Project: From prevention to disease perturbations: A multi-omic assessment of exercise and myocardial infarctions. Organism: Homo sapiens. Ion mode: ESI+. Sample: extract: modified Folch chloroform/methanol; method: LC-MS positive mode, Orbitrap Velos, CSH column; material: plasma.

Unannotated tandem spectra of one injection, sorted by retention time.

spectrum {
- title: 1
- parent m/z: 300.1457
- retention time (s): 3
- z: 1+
282.244 (100.0)
300.144 (95.7)
283.220 (63.7)
254.305 (30.3)
281.093 (29.8)
138.024 (22.9)
256.166 (20.7)
243.125 (20.1)
201.233 (17.7)
240.181 (13.9)
210.236 (13.7)
152.109 (12.7)
236.167 (12.3)
238.115 (10.6)
}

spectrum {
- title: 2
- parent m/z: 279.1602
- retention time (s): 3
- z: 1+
149.023 (100.0)
229.924 (8.7)
239.920 (7.8)
95.085 (3.6)
137.134 (2.4)
109.101 (2.4)
261.220 (2.2)
158.905 (2.0)
261.143 (1.8)
100.115 (1.8)
130.881 (1.6)
229.813 (1.6)
187.222 (1.6)
213.894 (1.6)
}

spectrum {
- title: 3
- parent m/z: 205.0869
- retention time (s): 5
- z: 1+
149.087 (100.0)
146.943 (26.0)
187.179 (18.3)
162.834 (7.7)
176.958 (7.0)
115.019 (6.5)
81.022 (6.5)
188.030 (5.2)
93.036 (4.8)
164.148 (3.6)
95.100 (2.5)
195.105 (1.9)
173.184 (1.6)
}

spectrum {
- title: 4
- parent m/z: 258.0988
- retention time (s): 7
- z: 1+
241.190 (100.0)
240.122 (66.1)
239.280 (31.3)
200.090 (22.4)
186.035 (21.5)
169.069 (21.2)
214.188 (19.6)
199.132 (17.0)
216.197 (16.5)
229.192 (14.2)
197.982 (10.4)
172.964 (10.4)
161.117 (7.5)
121.854 (6.7)
}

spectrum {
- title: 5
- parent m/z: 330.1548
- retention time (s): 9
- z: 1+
186.076 (100.0)
312.208 (67.1)
313.199 (53.8)
210.990 (37.1)
145.187 (36.5)
272.162 (30.0)
286.014 (29.2)
270.230 (28.5)
244.926 (28.4)
252.983 (20.2)
311.348 (18.7)
186.960 (16.8)
201.865 (16.0)
255.229 (14.0)
}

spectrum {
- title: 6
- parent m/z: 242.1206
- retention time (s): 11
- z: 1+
182.102 (100.0)
225.156 (77.5)
200.253 (30.2)
206.143 (29.7)
213.142 (24.3)
156.977 (23.6)
195.081 (21.8)
196.215 (20.2)
160.146 (16.3)
108.074 (15.9)
184.178 (14.4)
207.089 (14.3)
72.908 (12.2)
96.087 (11.9)
}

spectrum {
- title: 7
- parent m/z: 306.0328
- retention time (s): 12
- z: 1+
306.033 (100.0)
138.993 (27.3)
120.982 (19.5)
148.988 (13.3)
265.990 (5.8)
164.921 (4.0)
275.986 (3.3)
226.886 (1.9)
288.022 (1.6)
247.978 (1.3)
}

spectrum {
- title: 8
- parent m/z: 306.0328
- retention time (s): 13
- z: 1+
288.107 (100.0)
287.247 (87.1)
220.983 (61.6)
246.115 (41.9)
278.286 (32.6)
289.203 (30.8)
269.786 (26.6)
185.180 (19.0)
137.011 (15.3)
140.171 (14.5)
250.225 (14.5)
177.224 (14.4)
235.194 (14.0)
232.137 (12.0)
}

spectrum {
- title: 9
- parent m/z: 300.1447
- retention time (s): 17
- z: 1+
283.220 (100.0)
282.263 (81.2)
242.054 (31.4)
218.823 (27.0)
240.891 (19.1)
281.213 (14.4)
225.185 (13.8)
265.236 (13.3)
182.123 (12.4)
272.305 (12.2)
139.168 (11.3)
257.098 (10.6)
151.160 (9.5)
156.916 (9.4)
}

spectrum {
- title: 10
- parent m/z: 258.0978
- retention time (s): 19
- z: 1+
240.201 (100.0)
241.213 (67.8)
216.029 (61.4)
223.016 (42.8)
230.131 (41.6)
217.003 (41.0)
239.068 (30.8)
184.003 (22.7)
172.788 (22.1)
109.130 (17.8)
106.132 (15.4)
128.169 (15.4)
141.104 (15.3)
214.008 (14.9)
}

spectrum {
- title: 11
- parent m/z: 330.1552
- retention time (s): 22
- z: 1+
186.108 (100.0)
313.106 (53.6)
270.280 (47.5)
145.176 (44.8)
312.122 (42.5)
311.183 (41.6)
211.027 (34.2)
272.173 (32.6)
164.841 (27.2)
207.101 (24.1)
187.129 (23.1)
258.065 (21.2)
244.904 (19.4)
251.926 (18.7)
}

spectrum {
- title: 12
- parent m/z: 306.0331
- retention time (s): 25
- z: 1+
306.033 (100.0)
138.993 (28.7)
120.982 (19.3)
148.988 (13.7)
265.990 (6.4)
164.921 (4.1)
275.986 (3.2)
226.886 (2.2)
247.979 (1.4)
288.023 (1.4)
}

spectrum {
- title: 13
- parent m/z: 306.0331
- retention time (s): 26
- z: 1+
288.174 (100.0)
289.159 (29.9)
177.127 (25.0)
287.280 (18.7)
149.835 (18.5)
242.977 (18.3)
161.096 (15.3)
259.311 (12.5)
278.078 (12.2)
192.237 (11.3)
220.912 (11.0)
151.185 (10.9)
262.228 (10.9)
174.077 (10.7)
}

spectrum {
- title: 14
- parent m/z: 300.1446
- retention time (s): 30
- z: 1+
283.160 (100.0)
282.128 (93.7)
254.310 (37.5)
168.157 (31.8)
240.177 (27.4)
255.106 (23.5)
272.205 (14.1)
259.061 (14.0)
265.278 (13.5)
131.043 (13.2)
271.226 (9.7)
182.165 (8.0)
256.043 (7.0)
204.005 (6.2)
}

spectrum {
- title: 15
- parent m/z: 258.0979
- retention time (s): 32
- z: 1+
240.156 (100.0)
241.241 (88.5)
200.017 (32.1)
222.903 (15.5)
228.129 (15.3)
214.074 (10.7)
186.037 (10.2)
212.178 (10.1)
221.972 (9.2)
211.197 (8.6)
197.161 (8.5)
85.114 (7.9)
183.091 (7.5)
123.069 (5.3)
}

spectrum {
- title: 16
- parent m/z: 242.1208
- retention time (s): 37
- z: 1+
224.132 (100.0)
200.128 (41.7)
182.149 (35.4)
206.132 (18.2)
212.108 (16.4)
174.082 (9.5)
129.046 (9.2)
109.008 (8.7)
159.888 (8.4)
214.138 (8.0)
183.955 (7.8)
156.897 (6.8)
81.012 (6.7)
215.143 (6.3)
}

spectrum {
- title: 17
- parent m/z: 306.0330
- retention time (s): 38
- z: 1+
306.033 (100.0)
138.993 (26.7)
120.982 (18.5)
148.988 (14.2)
265.990 (6.2)
164.921 (3.9)
275.986 (3.5)
226.886 (3.2)
288.023 (1.5)
247.979 (1.2)
264.035 (0.6)
}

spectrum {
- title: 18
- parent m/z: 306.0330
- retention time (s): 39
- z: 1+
287.251 (100.0)
269.919 (33.6)
165.089 (28.0)
267.883 (21.2)
176.157 (20.8)
271.260 (20.3)
247.284 (18.8)
120.991 (17.2)
273.095 (15.2)
209.102 (14.6)
176.860 (14.5)
219.159 (13.9)
262.141 (12.4)
205.251 (12.1)
}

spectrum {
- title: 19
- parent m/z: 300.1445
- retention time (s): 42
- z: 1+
283.133 (100.0)
282.329 (43.5)
272.160 (20.3)
256.148 (12.3)
146.955 (11.5)
253.270 (11.5)
264.853 (11.4)
154.926 (10.3)
242.157 (9.9)
283.993 (7.2)
195.249 (5.7)
278.246 (5.4)
240.195 (5.3)
254.180 (5.1)
}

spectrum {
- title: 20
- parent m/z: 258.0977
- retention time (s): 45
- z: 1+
240.297 (100.0)
241.159 (45.5)
56.963 (28.8)
223.225 (20.8)
198.029 (20.6)
216.976 (19.0)
228.030 (16.7)
197.211 (16.6)
229.000 (14.5)
194.925 (12.2)
212.014 (10.6)
175.080 (10.4)
200.061 (10.3)
198.928 (6.3)
}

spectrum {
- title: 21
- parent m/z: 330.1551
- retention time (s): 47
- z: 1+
186.098 (100.0)
312.078 (97.6)
313.088 (54.1)
270.007 (39.4)
211.002 (32.9)
244.894 (25.8)
272.233 (23.2)
311.298 (22.9)
295.153 (20.6)
145.164 (18.5)
220.913 (17.6)
187.195 (16.8)
254.012 (14.5)
288.081 (14.3)
}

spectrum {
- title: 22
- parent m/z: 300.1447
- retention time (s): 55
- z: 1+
283.243 (100.0)
282.155 (79.7)
254.204 (26.5)
240.137 (23.9)
106.014 (22.8)
215.018 (21.3)
258.201 (21.1)
271.308 (19.1)
237.227 (16.4)
181.103 (14.7)
257.210 (12.8)
99.090 (12.4)
242.081 (12.3)
262.854 (7.6)
}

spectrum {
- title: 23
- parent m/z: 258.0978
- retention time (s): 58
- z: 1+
241.100 (100.0)
240.136 (97.1)
239.301 (38.1)
200.035 (22.3)
168.995 (22.1)
161.086 (14.1)
212.200 (13.5)
141.071 (12.7)
214.940 (11.2)
201.234 (10.4)
59.002 (8.1)
216.769 (8.1)
186.176 (8.0)
85.094 (7.9)
}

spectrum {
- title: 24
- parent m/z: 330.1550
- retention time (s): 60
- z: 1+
186.069 (100.0)
312.375 (63.5)
313.178 (56.5)
270.180 (52.0)
244.887 (43.1)
311.275 (41.8)
210.979 (33.8)
269.300 (32.3)
128.876 (28.7)
207.130 (27.4)
145.046 (26.8)
288.714 (23.2)
295.122 (20.5)
217.125 (20.1)
}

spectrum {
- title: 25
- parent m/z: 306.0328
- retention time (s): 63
306.033 (100.0)
138.993 (13.0)
120.982 (8.2)
148.988 (6.1)
164.921 (3.2)
265.991 (2.6)
226.885 (2.0)
275.986 (1.9)
247.980 (1.1)
288.023 (0.8)
}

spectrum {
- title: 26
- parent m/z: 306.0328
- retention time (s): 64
289.136 (100.0)
287.238 (98.0)
288.312 (78.7)
243.044 (54.9)
278.989 (44.9)
263.098 (39.5)
145.029 (36.4)
249.276 (25.9)
128.025 (24.1)
221.071 (22.4)
205.099 (19.7)
159.028 (19.3)
171.135 (18.3)
262.177 (16.9)
}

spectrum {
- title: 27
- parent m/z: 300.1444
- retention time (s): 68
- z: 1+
283.253 (100.0)
282.282 (92.0)
252.032 (45.1)
217.146 (34.7)
244.154 (22.0)
242.251 (21.1)
237.119 (20.0)
240.114 (20.0)
281.059 (17.3)
272.042 (15.5)
212.180 (14.0)
259.297 (13.6)
198.106 (13.2)
258.045 (11.9)
}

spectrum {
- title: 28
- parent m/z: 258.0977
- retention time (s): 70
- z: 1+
241.253 (100.0)
198.086 (73.0)
240.240 (38.5)
173.101 (29.8)
225.951 (28.1)
129.063 (26.9)
223.107 (24.2)
214.181 (23.4)
212.975 (21.2)
216.068 (20.5)
95.026 (19.6)
186.209 (17.8)
230.803 (17.7)
139.163 (13.5)
}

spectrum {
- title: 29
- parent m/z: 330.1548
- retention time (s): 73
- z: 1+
186.060 (100.0)
313.222 (77.4)
312.214 (49.3)
270.023 (47.3)
272.005 (44.7)
311.320 (32.5)
258.102 (25.8)
210.970 (25.7)
245.017 (24.4)
144.989 (22.0)
207.254 (18.6)
197.246 (16.9)
188.177 (14.3)
73.103 (13.4)
}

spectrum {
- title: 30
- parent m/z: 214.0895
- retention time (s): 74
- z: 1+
196.109 (100.0)
197.090 (82.7)
158.087 (44.9)
178.219 (27.8)
167.096 (15.5)
130.974 (11.9)
89.017 (10.4)
112.139 (10.3)
153.916 (7.2)
150.098 (6.9)
192.055 (3.7)
}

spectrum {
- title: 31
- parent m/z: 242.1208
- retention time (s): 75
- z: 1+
224.269 (100.0)
182.087 (52.7)
225.107 (48.4)
196.143 (29.5)
198.165 (28.1)
205.216 (18.3)
172.020 (17.2)
189.151 (13.7)
223.167 (11.5)
199.003 (10.2)
185.142 (7.7)
184.149 (7.4)
121.154 (7.2)
174.072 (6.1)
}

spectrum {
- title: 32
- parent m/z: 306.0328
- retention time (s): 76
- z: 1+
306.033 (100.0)
138.993 (26.8)
120.982 (18.7)
148.988 (13.6)
265.991 (5.6)
164.922 (3.7)
226.886 (3.3)
275.986 (3.0)
288.022 (1.8)
247.979 (1.5)
220.972 (0.6)
}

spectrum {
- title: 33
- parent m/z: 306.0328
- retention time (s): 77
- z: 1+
287.192 (100.0)
289.211 (86.9)
288.206 (47.9)
234.010 (37.4)
261.924 (37.4)
221.051 (35.4)
208.063 (28.1)
246.076 (28.1)
151.086 (27.5)
243.044 (26.1)
248.226 (25.7)
247.032 (24.6)
261.018 (23.6)
273.225 (22.8)
}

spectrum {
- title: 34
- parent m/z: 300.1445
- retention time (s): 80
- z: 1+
282.129 (100.0)
283.183 (98.5)
240.043 (26.1)
254.207 (23.9)
281.334 (22.4)
268.167 (21.2)
232.271 (20.2)
198.926 (19.5)
190.174 (15.5)
272.186 (15.4)
259.095 (11.6)
138.921 (11.0)
238.011 (10.1)
212.098 (9.8)
}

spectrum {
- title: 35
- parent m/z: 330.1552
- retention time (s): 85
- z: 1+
313.186 (100.0)
186.071 (53.8)
312.061 (38.8)
272.132 (27.0)
286.222 (25.9)
288.843 (25.8)
287.939 (20.5)
258.146 (19.8)
283.037 (18.4)
207.164 (18.1)
295.195 (18.1)
244.987 (18.0)
188.012 (15.7)
270.220 (15.5)
}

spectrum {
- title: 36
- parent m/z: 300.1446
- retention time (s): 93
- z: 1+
283.208 (100.0)
282.264 (36.0)
212.104 (10.0)
264.062 (9.2)
156.871 (8.7)
281.193 (8.5)
221.017 (7.9)
216.967 (6.4)
259.042 (5.8)
239.205 (5.5)
239.926 (5.1)
71.063 (4.0)
265.018 (3.9)
240.881 (3.8)
}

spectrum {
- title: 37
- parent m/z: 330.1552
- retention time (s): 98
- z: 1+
186.069 (100.0)
311.350 (51.8)
145.109 (50.4)
211.077 (45.6)
244.982 (45.1)
312.166 (40.1)
294.143 (36.0)
271.085 (35.8)
285.053 (35.5)
206.806 (34.2)
288.278 (31.1)
270.252 (22.0)
313.014 (20.5)
273.190 (15.0)
}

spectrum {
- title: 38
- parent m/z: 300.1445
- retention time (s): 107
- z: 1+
283.163 (100.0)
282.152 (65.4)
241.939 (31.3)
272.244 (19.0)
258.731 (14.8)
181.033 (11.8)
240.011 (9.4)
256.019 (6.7)
178.132 (6.4)
151.042 (6.4)
137.001 (6.1)
257.117 (5.2)
187.084 (5.1)
264.146 (5.1)
}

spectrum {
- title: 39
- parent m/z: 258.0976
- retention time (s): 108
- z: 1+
241.201 (100.0)
240.129 (54.6)
197.116 (36.2)
215.970 (19.9)
155.204 (19.8)
122.123 (17.0)
222.032 (14.5)
217.014 (13.1)
109.056 (13.0)
195.104 (8.1)
95.104 (7.7)
226.064 (7.2)
96.065 (6.6)
184.201 (6.0)
}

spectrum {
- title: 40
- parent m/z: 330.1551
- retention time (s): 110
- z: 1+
313.142 (100.0)
186.070 (80.1)
312.171 (71.8)
271.996 (50.0)
269.196 (49.9)
295.099 (44.7)
245.012 (42.4)
211.137 (39.3)
187.141 (37.4)
253.109 (35.4)
188.177 (30.2)
248.127 (28.3)
311.229 (27.9)
286.185 (26.1)
}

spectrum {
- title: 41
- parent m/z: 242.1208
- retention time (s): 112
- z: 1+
225.164 (100.0)
200.130 (73.9)
182.228 (58.0)
223.955 (55.5)
185.201 (34.3)
196.163 (26.7)
156.915 (19.8)
156.190 (15.1)
170.106 (14.2)
197.206 (13.2)
130.093 (12.6)
199.050 (10.2)
214.237 (10.0)
138.148 (9.6)
}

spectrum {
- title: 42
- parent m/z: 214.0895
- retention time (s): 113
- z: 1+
196.153 (100.0)
57.957 (29.1)
155.171 (22.8)
158.083 (18.7)
185.887 (16.6)
171.124 (16.0)
177.072 (14.8)
156.035 (12.6)
88.078 (12.2)
195.237 (9.4)
98.110 (4.9)
171.969 (3.1)
168.164 (3.0)
}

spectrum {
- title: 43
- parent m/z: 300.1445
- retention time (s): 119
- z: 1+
283.340 (100.0)
253.185 (32.8)
214.985 (30.3)
255.716 (25.4)
281.268 (25.2)
239.206 (21.4)
242.107 (20.5)
167.964 (18.2)
240.234 (16.5)
199.151 (15.0)
170.185 (11.8)
265.182 (11.8)
227.103 (11.4)
204.958 (11.4)
}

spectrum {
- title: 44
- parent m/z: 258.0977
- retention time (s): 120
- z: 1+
241.188 (100.0)
239.925 (77.2)
186.057 (41.5)
214.950 (34.1)
199.197 (26.0)
106.086 (23.8)
201.014 (21.0)
182.066 (15.5)
183.148 (14.9)
217.104 (12.5)
196.055 (11.2)
215.982 (9.5)
160.157 (9.1)
162.919 (4.9)
}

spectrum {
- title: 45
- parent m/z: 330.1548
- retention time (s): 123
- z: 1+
287.008 (100.0)
268.950 (16.1)
186.058 (11.0)
313.150 (8.9)
312.166 (7.4)
225.052 (4.9)
272.263 (4.9)
207.037 (4.9)
271.116 (4.2)
311.215 (3.3)
270.145 (3.1)
145.043 (2.9)
187.239 (2.6)
253.112 (2.6)
}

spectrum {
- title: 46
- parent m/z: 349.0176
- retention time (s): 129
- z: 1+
349.017 (100.0)
305.028 (98.6)
261.038 (56.1)
215.033 (51.2)
233.043 (20.9)
259.022 (20.9)
199.049 (9.4)
171.043 (6.4)
187.001 (5.9)
233.007 (5.2)
189.965 (4.9)
246.014 (4.8)
201.017 (4.3)
243.041 (3.8)
}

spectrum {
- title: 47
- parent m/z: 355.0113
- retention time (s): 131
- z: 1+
308.943 (100.0)
337.083 (82.0)
311.051 (59.1)
295.041 (49.4)
309.980 (44.5)
293.001 (39.1)
336.410 (24.8)
297.134 (13.0)
239.083 (12.5)
103.103 (12.0)
323.024 (11.0)
267.075 (10.5)
223.221 (6.3)
266.100 (5.8)
}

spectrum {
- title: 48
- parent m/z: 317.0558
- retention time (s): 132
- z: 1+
271.084 (100.0)
299.006 (85.9)
289.100 (54.0)
298.058 (5.0)
275.065 (4.5)
239.996 (3.8)
122.096 (3.3)
271.925 (3.2)
257.075 (3.0)
187.130 (2.9)
259.205 (2.5)
285.815 (2.3)
213.059 (2.0)
221.238 (2.0)
}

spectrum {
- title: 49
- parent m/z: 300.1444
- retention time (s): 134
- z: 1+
283.134 (100.0)
282.196 (55.5)
256.116 (50.9)
281.327 (23.5)
271.063 (23.3)
255.017 (16.7)
285.098 (14.1)
268.113 (11.6)
272.028 (11.4)
168.154 (11.2)
283.892 (10.8)
253.192 (7.2)
228.182 (5.5)
242.139 (5.4)
}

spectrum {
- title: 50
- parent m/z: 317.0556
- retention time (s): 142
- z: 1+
299.093 (100.0)
298.157 (36.0)
271.035 (34.2)
289.127 (21.7)
201.122 (17.0)
257.121 (15.1)
300.172 (9.9)
275.168 (7.8)
285.177 (7.3)
287.971 (7.1)
122.065 (7.1)
301.212 (6.8)
203.232 (6.6)
270.038 (6.4)
}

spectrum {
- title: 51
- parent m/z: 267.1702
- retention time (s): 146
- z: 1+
225.129 (100.0)
249.164 (49.6)
190.146 (38.0)
116.028 (16.6)
207.133 (15.2)
169.039 (11.7)
209.125 (10.7)
133.130 (10.5)
203.083 (9.1)
235.184 (7.3)
248.293 (6.5)
221.208 (6.3)
117.055 (6.1)
208.171 (5.6)
}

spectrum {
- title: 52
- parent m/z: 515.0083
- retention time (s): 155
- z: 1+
186.995 (100.0)
268.999 (53.0)
104.992 (32.2)
}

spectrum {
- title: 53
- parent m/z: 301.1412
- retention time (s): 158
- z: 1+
269.135 (100.0)
283.163 (29.4)
245.107 (17.1)
257.185 (17.0)
219.021 (16.7)
255.082 (16.0)
284.042 (16.0)
241.134 (13.2)
203.139 (8.0)
243.045 (6.1)
197.149 (5.8)
217.101 (5.4)
183.172 (4.4)
242.113 (4.0)
}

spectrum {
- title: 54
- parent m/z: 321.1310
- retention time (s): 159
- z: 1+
277.215 (100.0)
303.233 (83.3)
239.048 (47.6)
261.114 (32.1)
233.111 (26.2)
195.154 (17.2)
171.125 (16.3)
302.192 (15.1)
275.066 (14.9)
289.189 (13.5)
245.221 (12.7)
263.186 (11.5)
187.106 (10.4)
156.943 (9.3)
}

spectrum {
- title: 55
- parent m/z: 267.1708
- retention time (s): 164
249.180 (100.0)
209.113 (47.2)
225.171 (41.9)
191.163 (19.5)
169.105 (18.3)
185.105 (15.7)
190.056 (14.8)
165.212 (13.0)
207.182 (11.4)
147.193 (11.0)
203.037 (10.9)
123.054 (10.6)
221.212 (10.6)
239.219 (9.2)
}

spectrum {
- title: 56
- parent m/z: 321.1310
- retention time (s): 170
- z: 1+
303.267 (100.0)
277.159 (53.4)
302.276 (43.7)
195.156 (40.9)
304.255 (24.8)
261.211 (23.8)
275.181 (22.2)
187.095 (18.5)
239.074 (17.4)
177.186 (15.1)
171.180 (15.0)
215.190 (14.9)
263.006 (14.3)
289.160 (11.5)
}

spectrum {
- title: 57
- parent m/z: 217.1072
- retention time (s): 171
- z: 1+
199.056 (100.0)
155.028 (94.7)
173.072 (93.8)
111.028 (10.9)
129.112 (9.5)
176.079 (2.9)
175.183 (2.6)
200.112 (2.2)
157.194 (1.7)
}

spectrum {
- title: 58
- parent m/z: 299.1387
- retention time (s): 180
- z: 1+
281.235 (100.0)
271.138 (68.6)
253.141 (27.7)
239.220 (24.9)
282.150 (22.7)
210.181 (20.7)
257.070 (17.8)
228.280 (16.8)
280.096 (16.7)
199.161 (15.6)
255.233 (15.5)
175.208 (10.1)
211.198 (9.5)
167.134 (7.4)
}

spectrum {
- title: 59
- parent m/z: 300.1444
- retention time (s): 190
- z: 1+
283.096 (100.0)
282.208 (61.9)
241.219 (34.5)
242.127 (19.4)
254.158 (19.4)
268.201 (17.7)
211.183 (13.4)
99.116 (11.0)
259.247 (10.4)
109.054 (9.1)
283.748 (7.3)
271.266 (7.0)
106.047 (6.9)
257.284 (6.8)
}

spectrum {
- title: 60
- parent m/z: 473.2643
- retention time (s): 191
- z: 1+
455.391 (100.0)
454.761 (87.5)
456.379 (35.9)
436.934 (35.1)
415.003 (35.0)
441.219 (26.5)
337.214 (25.9)
430.856 (25.5)
353.386 (25.1)
356.981 (20.7)
409.265 (20.4)
370.997 (20.0)
413.054 (18.8)
428.968 (18.1)
}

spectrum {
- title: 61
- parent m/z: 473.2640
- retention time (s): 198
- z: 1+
415.174 (100.0)
455.140 (71.0)
413.010 (48.8)
307.034 (25.6)
429.310 (19.6)
440.236 (19.4)
397.015 (13.9)
360.831 (12.4)
430.499 (12.3)
455.921 (11.3)
413.989 (11.0)
285.853 (10.6)
441.173 (10.4)
431.795 (10.0)
}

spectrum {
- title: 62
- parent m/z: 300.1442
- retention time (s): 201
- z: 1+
283.234 (100.0)
282.326 (55.1)
258.181 (32.5)
240.057 (27.2)
254.186 (25.0)
267.290 (20.0)
218.166 (19.8)
241.132 (13.6)
265.290 (13.6)
255.072 (13.5)
244.247 (11.9)
199.190 (10.8)
236.187 (9.4)
256.077 (9.3)
}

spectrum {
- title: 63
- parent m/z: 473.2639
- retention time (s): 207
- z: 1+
415.164 (100.0)
455.231 (39.6)
443.153 (25.8)
387.971 (22.5)
464.866 (20.0)
412.894 (16.9)
330.868 (15.2)
339.016 (14.0)
281.226 (13.1)
419.477 (12.8)
430.837 (12.8)
384.928 (12.7)
233.180 (10.6)
428.986 (10.6)
}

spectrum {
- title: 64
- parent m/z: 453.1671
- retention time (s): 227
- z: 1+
435.263 (100.0)
395.068 (56.5)
434.351 (20.1)
396.035 (17.9)
393.068 (15.8)
319.067 (13.8)
417.216 (12.3)
210.213 (12.3)
408.280 (7.8)
380.026 (7.5)
371.181 (7.3)
421.207 (7.1)
184.952 (6.8)
414.800 (6.6)
}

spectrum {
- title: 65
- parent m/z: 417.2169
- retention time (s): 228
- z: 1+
119.022 (100.0)
120.045 (60.4)
296.064 (15.5)
295.065 (9.5)
126.959 (5.8)
133.034 (4.9)
278.047 (4.7)
134.009 (3.6)
91.020 (3.3)
277.014 (3.1)
127.976 (3.0)
248.068 (2.7)
280.141 (2.6)
398.142 (2.3)
}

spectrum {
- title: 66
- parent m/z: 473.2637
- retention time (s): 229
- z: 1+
415.178 (100.0)
455.399 (16.4)
192.929 (15.3)
437.315 (14.2)
441.265 (12.2)
434.692 (11.8)
297.109 (10.7)
343.273 (10.7)
403.476 (9.1)
413.508 (8.9)
456.439 (7.9)
361.002 (6.7)
410.176 (5.3)
363.343 (5.2)
}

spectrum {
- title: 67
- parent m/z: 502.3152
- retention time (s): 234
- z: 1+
415.200 (100.0)
485.330 (21.9)
417.205 (7.1)
484.269 (7.0)
458.076 (5.8)
493.719 (5.6)
442.882 (3.5)
467.381 (3.2)
414.287 (2.9)
368.215 (2.7)
397.436 (2.4)
425.321 (2.2)
470.299 (2.1)
465.506 (2.0)
}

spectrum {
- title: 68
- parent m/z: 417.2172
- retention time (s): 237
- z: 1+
119.085 (100.0)
120.089 (59.7)
121.092 (6.5)
373.030 (1.6)
352.660 (1.5)
293.203 (1.4)
267.973 (1.3)
290.821 (1.3)
191.073 (1.3)
284.835 (1.3)
184.106 (1.3)
197.013 (1.2)
}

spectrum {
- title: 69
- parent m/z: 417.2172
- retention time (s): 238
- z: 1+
119.088 (100.0)
120.072 (57.1)
296.081 (14.5)
295.094 (9.8)
126.992 (6.9)
133.033 (5.4)
278.108 (5.0)
91.076 (4.1)
134.085 (3.1)
277.065 (3.1)
127.981 (2.8)
280.091 (2.3)
248.169 (1.7)
398.099 (1.7)
}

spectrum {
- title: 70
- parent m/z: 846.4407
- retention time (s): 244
438.263 (100.0)
787.947 (82.5)
712.600 (59.4)
829.719 (41.2)
809.021 (40.3)
437.109 (37.9)
748.701 (37.0)
774.220 (32.8)
573.318 (29.7)
730.768 (29.4)
754.329 (27.9)
789.282 (26.5)
686.951 (26.1)
761.698 (23.5)
}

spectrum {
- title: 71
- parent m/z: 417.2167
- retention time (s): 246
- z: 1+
119.069 (100.0)
120.070 (62.2)
296.105 (15.8)
295.109 (10.2)
127.003 (7.3)
278.061 (5.2)
133.012 (5.2)
91.050 (3.4)
134.028 (2.8)
277.089 (2.8)
248.065 (2.6)
127.995 (2.6)
280.127 (2.2)
117.101 (1.7)
}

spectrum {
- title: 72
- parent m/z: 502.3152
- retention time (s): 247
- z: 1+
415.108 (100.0)
485.392 (20.6)
493.774 (7.5)
484.478 (6.1)
280.313 (4.3)
457.302 (4.1)
397.276 (3.1)
281.168 (2.7)
264.153 (2.6)
347.265 (2.4)
442.111 (2.0)
332.227 (1.9)
389.207 (1.8)
446.207 (1.8)
}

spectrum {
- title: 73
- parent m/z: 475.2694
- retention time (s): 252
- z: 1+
415.153 (100.0)
416.246 (49.2)
457.191 (22.2)
341.166 (12.9)
438.920 (9.4)
355.252 (8.5)
306.997 (7.3)
175.084 (6.1)
357.138 (5.9)
417.182 (5.8)
312.307 (5.5)
397.431 (4.4)
359.112 (4.3)
303.206 (4.0)
}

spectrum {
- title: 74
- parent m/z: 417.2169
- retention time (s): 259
119.026 (100.0)
120.023 (64.5)
296.060 (13.6)
297.134 (9.2)
121.032 (8.2)
295.063 (7.0)
126.957 (5.8)
132.998 (5.5)
399.146 (5.1)
278.022 (4.6)
91.021 (3.8)
279.106 (2.8)
134.099 (2.6)
127.968 (2.6)
}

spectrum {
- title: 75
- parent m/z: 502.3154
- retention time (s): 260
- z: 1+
485.433 (100.0)
484.537 (49.2)
467.205 (20.9)
493.883 (18.0)
431.062 (17.6)
457.099 (17.2)
415.400 (14.3)
454.148 (10.0)
414.789 (8.4)
444.496 (7.8)
372.103 (7.5)
464.236 (7.5)
474.071 (7.1)
470.439 (7.0)
}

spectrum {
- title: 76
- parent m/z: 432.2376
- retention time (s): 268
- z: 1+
396.312 (100.0)
415.230 (87.2)
414.250 (82.9)
322.936 (10.2)
378.341 (8.3)
372.031 (7.6)
320.931 (6.5)
387.437 (4.5)
395.315 (3.6)
312.380 (3.6)
374.845 (3.3)
344.123 (3.2)
397.246 (3.1)
424.264 (3.0)
}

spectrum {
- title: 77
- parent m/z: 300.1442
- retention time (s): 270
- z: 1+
282.247 (100.0)
195.102 (87.0)
283.139 (58.6)
281.280 (22.0)
253.166 (21.2)
242.058 (19.5)
241.066 (16.1)
240.048 (14.8)
254.219 (14.8)
243.059 (14.0)
258.024 (13.6)
175.105 (12.3)
272.272 (11.3)
190.201 (10.8)
}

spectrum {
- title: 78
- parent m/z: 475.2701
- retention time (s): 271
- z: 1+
457.322 (100.0)
416.189 (69.5)
415.084 (64.2)
456.531 (49.4)
417.185 (36.6)
439.256 (36.3)
430.343 (23.0)
215.074 (22.7)
357.176 (18.9)
458.439 (15.6)
421.396 (14.5)
351.396 (14.4)
438.318 (14.0)
355.121 (12.6)
}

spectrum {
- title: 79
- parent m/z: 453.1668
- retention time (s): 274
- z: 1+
435.245 (100.0)
453.162 (39.0)
434.392 (36.9)
407.235 (31.0)
412.193 (30.1)
436.398 (26.6)
395.254 (20.3)
393.217 (20.1)
327.271 (17.7)
417.072 (17.4)
408.873 (13.1)
365.115 (10.5)
429.996 (10.3)
371.012 (10.0)
}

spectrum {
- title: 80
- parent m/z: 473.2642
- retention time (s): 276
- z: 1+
455.226 (100.0)
437.354 (54.9)
456.137 (43.5)
454.253 (38.3)
329.202 (36.4)
414.812 (36.0)
357.200 (26.0)
432.204 (21.6)
441.181 (17.3)
375.056 (16.6)
419.405 (16.2)
330.210 (15.7)
442.277 (14.0)
355.111 (13.7)
}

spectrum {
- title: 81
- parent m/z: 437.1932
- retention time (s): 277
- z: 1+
303.174 (100.0)
396.038 (75.2)
419.305 (50.6)
418.228 (33.0)
210.150 (22.5)
376.775 (19.5)
428.416 (15.6)
378.709 (14.5)
420.469 (11.1)
391.307 (9.7)
322.751 (9.4)
227.184 (9.2)
393.080 (9.1)
401.008 (8.4)
}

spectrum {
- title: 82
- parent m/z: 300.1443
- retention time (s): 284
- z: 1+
244.063 (100.0)
282.206 (93.8)
283.164 (59.8)
271.255 (47.4)
281.216 (39.2)
243.120 (33.6)
258.031 (21.8)
242.131 (21.0)
175.041 (20.1)
195.152 (17.6)
239.978 (15.3)
272.301 (14.8)
229.124 (13.9)
165.122 (12.6)
}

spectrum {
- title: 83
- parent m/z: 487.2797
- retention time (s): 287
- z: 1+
469.352 (100.0)
427.248 (45.1)
451.286 (43.9)
429.148 (41.5)
357.132 (34.1)
478.191 (24.3)
407.307 (22.9)
371.266 (21.5)
428.277 (20.4)
441.433 (19.6)
475.311 (17.2)
468.306 (15.5)
470.423 (15.3)
405.040 (13.6)
}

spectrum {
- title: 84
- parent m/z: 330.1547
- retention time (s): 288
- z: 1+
298.147 (100.0)
312.342 (47.6)
314.061 (38.4)
313.183 (30.7)
311.319 (20.8)
297.290 (16.3)
186.064 (14.9)
316.095 (13.5)
272.294 (13.2)
270.113 (12.3)
207.192 (10.9)
288.827 (9.3)
187.169 (8.5)
269.042 (8.0)
}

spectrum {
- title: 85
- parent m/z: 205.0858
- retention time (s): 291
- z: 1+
205.086 (100.0)
162.099 (9.9)
163.102 (8.0)
158.976 (6.6)
109.138 (6.1)
108.105 (5.7)
164.919 (5.6)
148.124 (4.3)
}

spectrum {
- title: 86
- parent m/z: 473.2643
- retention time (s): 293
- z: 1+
357.147 (100.0)
119.086 (15.4)
371.159 (9.0)
128.953 (8.9)
390.998 (7.7)
437.344 (7.1)
343.219 (6.6)
248.925 (6.5)
92.076 (6.3)
238.010 (6.1)
424.248 (6.1)
238.303 (6.0)
215.159 (5.6)
161.860 (5.4)
}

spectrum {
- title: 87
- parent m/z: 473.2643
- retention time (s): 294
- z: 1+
455.397 (100.0)
415.220 (54.4)
437.492 (39.4)
357.194 (36.0)
454.737 (28.6)
414.460 (26.9)
329.258 (18.0)
413.190 (16.4)
334.416 (16.3)
456.214 (15.9)
353.331 (13.7)
441.286 (13.4)
343.217 (11.6)
354.737 (10.4)
}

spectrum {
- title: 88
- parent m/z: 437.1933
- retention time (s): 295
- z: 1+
419.313 (100.0)
210.179 (52.1)
420.202 (41.7)
377.046 (35.0)
418.300 (33.9)
402.326 (25.6)
303.138 (24.2)
401.372 (16.5)
395.180 (15.5)
396.219 (15.1)
428.029 (10.2)
227.192 (10.0)
228.171 (9.3)
379.151 (9.2)
}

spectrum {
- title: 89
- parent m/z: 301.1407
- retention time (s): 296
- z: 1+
301.143 (100.0)
240.232 (50.6)
}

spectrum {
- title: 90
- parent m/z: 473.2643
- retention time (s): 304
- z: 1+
455.321 (100.0)
357.230 (45.3)
415.075 (44.1)
437.395 (43.8)
413.247 (32.5)
432.092 (23.0)
427.412 (16.9)
428.743 (16.8)
454.489 (15.4)
388.172 (15.2)
338.976 (12.6)
414.279 (12.5)
390.937 (12.4)
411.241 (11.9)
}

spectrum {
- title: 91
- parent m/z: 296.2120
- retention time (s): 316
223.123 (100.0)
222.121 (48.5)
279.232 (32.7)
278.221 (20.1)
236.856 (16.7)
205.112 (16.7)
111.922 (16.2)
204.109 (15.1)
246.935 (11.8)
216.876 (10.6)
191.142 (9.6)
228.961 (9.5)
}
